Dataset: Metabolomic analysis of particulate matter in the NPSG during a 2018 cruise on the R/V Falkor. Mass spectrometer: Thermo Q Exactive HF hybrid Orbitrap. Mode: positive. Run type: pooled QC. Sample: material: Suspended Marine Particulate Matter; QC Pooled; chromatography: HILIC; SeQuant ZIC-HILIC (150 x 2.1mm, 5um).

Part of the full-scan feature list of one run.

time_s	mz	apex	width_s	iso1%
225	221.118	6.6e4	25	-
225	396.223	5.9e4	15	-
226	151.123	1.8e5	483	-
226	280.264	8.3e4	148	-
227	160.038	9.1e4	12	-
227	301.126	7.7e4	163	-
227	354.940	6.4e4	8	-
227	143.070	6.2e4	7	-
227	299.185	6.0e4	13	-
227	179.143	5.8e4	40	-
227	330.264	5.4e4	8	-
227	265.143	5.3e4	4	-
227	367.173	5.0e4	23	-
228	121.030	8.0e4	7	-
229	141.114	1.4e5	18	-
229	120.033	1.3e5	15	-
229	73.077	1.1e5	7	-
229	250.129	8.1e4	36	-
229	386.043	8.0e4	8	-
229	271.191	7.5e4	37	-
229	244.191	7.3e4	44	-
229	84.081	6.7e4	37	-
229	184.097	6.6e4	15	-
229	275.149	6.5e4	40	-
229	462.270	6.4e4	18	-
229	351.221	5.6e4	15	-
229	270.170	5.5e4	6	-
230	433.095	2.3e5	15	-
231	139.086	7.6e4	62	-
231	350.254	6.5e4	9	-
232	96.045	9.6e4	55	-
232	363.222	9.3e4	183	-
232	103.956	9.0e4	105	-
232	331.175	6.1e4	8	-
232	147.092	5.3e4	4	-
233	118.123	6.8e4	65	-
234	237.111	6.7e4	25	-
235	191.107	7.3e4	134	-
235	144.928	5.9e4	6	-
235	289.165	5.7e4	14	-
235	290.269	5.0e4	12	-
235	127.076	2.1e5	285	-
235	268.155	7.7e4	105	-
235	101.080	7.1e4	169	-
235	167.118	6.9e4	48	-
235	126.092	6.7e4	15	-
235	294.155	6.2e4	5	-
235	243.207	6.1e4	19	-
235	230.175	6.0e4	7	-
235	137.108	5.8e4	45	-
236	355.174	6.7e4	43	-
236	140.107	6.7e4	82	-
236	261.133	6.1e4	5	-
236	345.191	5.1e4	7	-
237	147.984	8.9e4	121	-
237	160.097	7.1e4	30	-
237	353.236	5.7e4	20	-
238	154.123	1.0e5	469	-
238	171.065	7.9e4	136	-
238	183.138	7.4e4	179	-
238	307.195	6.5e4	68	-
238	172.133	5.3e4	14	-
239	295.190	7.0e4	44	-
240	129.103	3.3e5	67	-
240	110.072	3.0e5	321	-
240	340.882	2.7e5	5	-
240	109.076	2.4e5	4	-
240	95.061	2.4e5	296	-
240	140.082	2.2e5	4	-
240	113.071	1.7e5	9	-
240	210.160	1.5e5	269	-
240	411.990	1.3e5	24	-
240	177.128	1.2e5	276	-
240	152.082	1.1e5	115	-
240	182.118	8.8e4	7	-
240	339.142	7.9e4	17	-
240	281.138	7.5e4	54	-
240	117.103	7.5e4	74	-
240	381.189	7.2e4	10	-
240	200.128	7.2e4	5	-
240	299.185	7.0e4	11	-
240	157.134	6.7e4	20	-
240	207.102	6.2e4	16	-
240	142.123	5.5e4	10	-
240	207.124	5.4e4	13	-
240	385.222	5.4e4	10	-
241	114.067	3.1e5	15	-
242	196.083	1.1e5	17	-
243	133.084	7.5e4	8	-
243	159.117	7.0e4	138	-
244	237.911	1.1e5	98	-
244	134.090	1.0e5	17	-
244	321.211	7.5e4	71	-
244	376.197	7.5e4	148	-
244	85.065	7.4e4	168	-
244	167.143	6.8e4	31	-
244	313.127	6.6e4	20	-
244	180.096	6.6e4	9	-
244	270.170	5.7e4	8	-
244	147.092	5.5e4	6	-
245	216.123	6.5e4	25	-
245	331.175	6.0e4	6	-
245	89.108	5.9e4	6	-
245	476.286	5.4e4	9	-
245	135.097	6.5e4	11	-
247	222.149	7.0e4	84	-
247	230.175	5.5e4	8	-
248	202.108	7.8e4	147	-
248	446.275	6.0e4	12	-
248	144.928	5.8e4	10	-
248	289.165	5.5e4	15	-
248	354.941	5.4e4	5	-
248	151.148	5.3e4	35	-
249	218.139	2.6e5	33	-
249	181.122	2.5e5	477	-
249	357.968	6.9e4	70	-
249	275.149	6.0e4	10	-
249	427.231	5.5e4	7	-
249	265.143	5.3e4	13	-
250	83.050	6.2e4	46	-
250	194.085	5.3e4	13	-
251	73.077	4.8e4	9	-
252	388.270	6.1e4	20	-
254	168.088	8.9e4	16	-
254	167.118	6.7e4	10	-
255	231.123	6.5e4	97	-
255	221.117	5.9e4	23	-
255	158.118	1.7e5	35	-
255	157.170	6.4e4	22	-
255	309.131	5.6e4	5	-
255	197.009	5.2e4	7	-
256	94.066	3.3e5	23	-
256	146.118	1.4e5	20	-
256	163.112	1.0e5	348	-
256	153.102	7.2e4	197	-
256	103.087	5.7e4	12	-
256	119.090	5.6e4	25	-
256	214.108	4.7e4	6	-
257	140.059	1.2e5	17	-
257	406.280	8.0e4	123	-
257	141.139	7.4e4	16	-
257	195.081	6.3e4	43	-
257	309.169	6.1e4	8	-
257	306.228	5.6e4	12	-
257	339.180	5.2e4	15	-
259	120.081	3.0e5	22	-
259	146.093	9.0e4	23	-
259	225.149	8.4e4	270	-
259	335.979	7.1e4	44	-
259	284.149	6.2e4	30	-
259	385.221	6.2e4	5	-
259	105.045	5.9e4	8	-
260	207.138	7.0e4	65	-
260	119.061	6.8e4	7	-
260	177.133	5.9e4	8	-
260	462.270	5.4e4	15	-
260	331.175	5.0e4	12	-
261	98.069	7.7e4	187	-
261	89.108	5.5e4	15	-
262	128.131	6.8e4	15	-
262	147.092	6.8e4	32	-
262	200.128	6.1e4	7	-
262	122.970	6.0e4	14	-
262	142.123	5.2e4	8	-
263	174.137	1.2e5	19	-
263	195.027	9.9e4	18	-
263	359.206	6.3e4	9	-
263	256.155	6.1e4	36	-
263	350.254	5.2e4	17	-
264	140.144	6.8e4	51	-
266	176.035	8.0e4	12	-
266	476.286	5.7e4	5	-
267	245.139	7.7e4	145	-
267	310.186	4.9e4	10	-
268	73.533	5.7e4	11	-
268	237.112	6.2e4	54	-
268	141.139	5.5e4	17	-
269	198.113	5.9e4	23	-
269	353.236	5.3e4	7	-
270	157.170	6.5e4	25	-
270	418.280	4.9e4	6	-
271	149.133	7.6e4	153	-
272	261.134	7.5e4	73	-
272	179.143	6.5e4	19	-
273	174.022	2.6e5	14	-
273	192.123	2.1e5	21	-
273	170.089	7.6e4	233	-
273	244.191	7.5e4	42	-
273	167.143	6.4e4	17	-
273	318.155	6.2e4	14	-
273	243.160	6.0e4	17	-
273	119.090	5.9e4	38	-
273	313.144	5.1e4	5	-
273	171.084	4.9e4	5	-
274	183.113	7.2e4	76	-
274	478.302	6.0e4	39	-
274	137.107	5.2e4	17	-
275	160.097	6.0e4	39	-
277	207.102	7.6e4	44	-
277	396.223	6.9e4	13	-
277	116.119	6.1e4	34	-
277	281.175	5.9e4	9	-
278	107.967	1.5e5	17	-
278	155.082	9.1e4	18	-
278	319.195	7.8e4	167	-
278	240.123	7.1e4	122	-
278	476.286	6.2e4	11	-
278	243.207	5.5e4	18	-
278	197.009	4.8e4	13	-
278	285.144	7.4e4	17	-
278	275.149	7.1e4	58	-
278	295.190	7.0e4	38	-
278	229.107	6.6e4	65	-
278	331.175	6.0e4	5	-
278	184.181	5.4e4	10	-
279	196.108	1.4e5	45	-
279	212.140	7.3e4	17	-
279	216.123	5.7e4	28	-
280	198.113	5.7e4	14	-
280	142.086	5.5e4	13	-
280	285.030	5.0e4	13	-
282	158.165	6.3e4	20	-
282	238.108	6.3e4	9	-
282	73.532	5.7e4	8	-
283	95.050	1.2e5	396	-
283	111.040	7.2e4	52	-
283	165.062	6.2e4	17	-
283	306.228	6.0e4	8	-
283	294.155	5.8e4	7	-
283	187.945	5.4e4	9	-
283	113.071	5.3e4	9	-
285	259.118	5.6e4	17	-
285	187.108	5.1e4	8	-
285	203.184	4.9e4	16	-
286	141.139	6.4e4	18	-
286	318.155	5.4e4	10	-
286	315.143	5.1e4	12	-
286	351.221	5.1e4	7	-
287	271.191	6.5e4	16	-
287	221.117	6.3e4	16	-
287	230.175	6.0e4	35	-
287	243.159	5.3e4	17	-
288	159.028	3.5e5	19	-
288	228.098	1.2e5	17	-
288	204.079	8.6e4	19	-
288	289.165	6.2e4	39	-
288	462.270	5.1e4	9	-
288	359.206	4.7e4	6	-
289	310.186	5.6e4	19	-
290	250.080	8.4e4	17	-
290	188.092	6.8e4	15	-
290	113.097	6.6e4	83	-
290	105.045	6.3e4	30	-
290	309.131	5.0e4	7	-
292	153.128	7.3e4	64	-
292	138.049	7.3e4	12	-
292	197.009	6.7e4	17	-
292	172.116	6.0e4	21	-
292	256.155	5.8e4	7	-
292	103.051	5.6e4	9	-
295	150.078	1.3e5	17	-
295	211.096	8.4e4	254	-
295	313.126	6.5e4	47	-
297	294.155	6.4e4	20	-
297	345.191	5.2e4	10	-
297	137.060	5.1e4	16	-
298	101.108	7.2e4	56	-
298	339.180	5.3e4	17	-
301	244.155	1.7e5	484	-
301	353.236	5.0e4	7	-
301	177.091	7.4e4	181	-
301	351.220	6.7e4	12	-
301	310.186	6.6e4	24	-
301	198.113	6.4e4	29	-
301	200.128	6.3e4	9	-
301	221.117	5.9e4	10	-
301	84.081	5.8e4	44	-
301	151.148	5.5e4	4	-
301	184.097	4.7e4	10	-
302	357.099	1.8e5	310	-
302	281.138	6.7e4	38	-
302	318.155	6.6e4	21	-
302	335.979	6.5e4	19	-
302	73.532	5.2e4	22	-
303	355.174	6.6e4	33	-
303	307.195	6.3e4	5	-
304	331.175	7.1e4	30	-
304	216.123	5.7e4	6	-
304	309.131	5.7e4	9	-
305	219.170	8.5e4	12	-
305	140.021	5.7e4	23	-
305	476.286	5.6e4	14	-
306	244.191	6.6e4	28	-
308	411.990	7.8e4	12	-
308	284.150	7.1e4	22	-
309	188.942	5.7e4	13	-
309	187.945	5.4e4	17	-
310	446.275	7.6e4	25	-
310	73.077	5.5e4	15	-
310	207.170	2.1e5	15	-
310	292.139	8.2e4	112	-
310	371.114	7.8e4	11	-
310	289.165	7.5e4	18	-
310	103.087	4.6e4	9	-
311	429.005	2.7e5	24	-
311	490.058	2.2e5	15	-
311	431.003	1.2e5	22	-
311	179.024	1.1e5	13	-
311	492.056	9.5e4	12	-
311	313.126	7.5e4	17	-
311	118.123	6.8e4	15	-
311	237.111	6.1e4	13	-
312	77.073	3.9e5	20	-
312	414.989	9.8e4	34	-
312	117.103	9.7e4	63	-
312	427.231	6.8e4	5	-
312	149.014	6.5e4	6	-
312	335.978	6.3e4	5	-
312	494.296	6.2e4	8	-
312	463.141	5.3e4	8	-
312	152.141	5.3e4	9	-
313	399.146	1.7e5	24	-
313	367.173	7.2e4	24	-
314	384.110	3.7e5	24	-
314	463.047	1.8e5	15	-
314	465.045	9.2e4	15	-
314	713.027	9.2e4	18	-
314	478.302	7.4e4	40	-
314	351.220	5.9e4	7	-
314	256.155	5.5e4	10	-
315	396.223	6.7e4	34	-
315	202.108	6.6e4	18	-
315	309.169	5.7e4	7	-
315	243.160	5.3e4	7	-
316	387.200	8.3e4	196	-
316	418.280	7.4e4	18	-
316	231.123	6.4e4	32	-
316	240.123	6.2e4	6	-
317	301.126	7.0e4	14	-
318	476.286	6.7e4	11	-
320	404.228	1.0e5	384	-
320	307.194	6.4e4	10	-
320	427.231	5.8e4	8	-
320	365.237	9.0e4	196	-
320	330.228	8.2e4	124	-
320	183.113	6.7e4	16	-
320	77.083	5.9e4	5	-
321	331.175	6.2e4	6	-
321	452.249	5.8e4	6	-
322	327.179	1.3e5	261	-
322	134.033	9.7e4	14	-
322	306.228	6.7e4	6	-
322	466.265	6.3e4	21	-
322	388.269	5.8e4	13	-
323	256.080	1.3e5	24	-
324	184.064	2.8e5	16	-
325	233.090	1.8e5	10	-
325	116.052	1.7e5	16	-
325	101.108	9.2e4	38	-
325	215.092	8.3e4	78	-
325	397.184	6.6e4	22	-
326	100.025	6.6e4	46	-
327	106.087	3.7e5	26	-
327	95.025	2.1e5	531	-
327	251.164	8.3e4	206	-
327	329.196	7.7e4	137	-
327	281.138	7.1e4	19	-
327	278.212	6.7e4	8	-
328	266.160	9.6e4	316	-
328	229.107	6.6e4	14	-
328	359.169	6.2e4	9	-
329	119.086	1.9e5	11	-
329	182.067	8.9e4	23	-
329	130.050	6.2e4	14	-
330	135.117	1.1e5	469	-
330	174.113	2.0e5	34	-
330	260.150	1.9e5	454	-
330	119.992	1.2e5	18	-
330	157.170	1.1e5	37	-
330	362.254	8.5e4	114	-
330	478.301	8.3e4	12	-
330	183.138	8.3e4	13	-
330	85.065	6.5e4	4	-
330	313.126	6.4e4	8	-
331	215.128	2.1e5	446	-
331	243.123	1.8e5	335	-
331	169.122	1.1e5	206	-
331	163.076	9.9e4	254	-
331	332.243	9.4e4	165	-
331	202.108	9.2e4	8	-
331	253.180	8.7e4	169	-
331	175.112	8.5e4	292	-
331	383.205	8.1e4	225	-
332	267.159	1.6e5	148	-
332	285.170	1.6e5	288	-
332	432.259	1.0e5	79	-
332	385.221	9.2e4	51	-
332	215.164	8.7e4	178	-
332	310.186	8.1e4	15	-
332	221.117	7.8e4	13	-
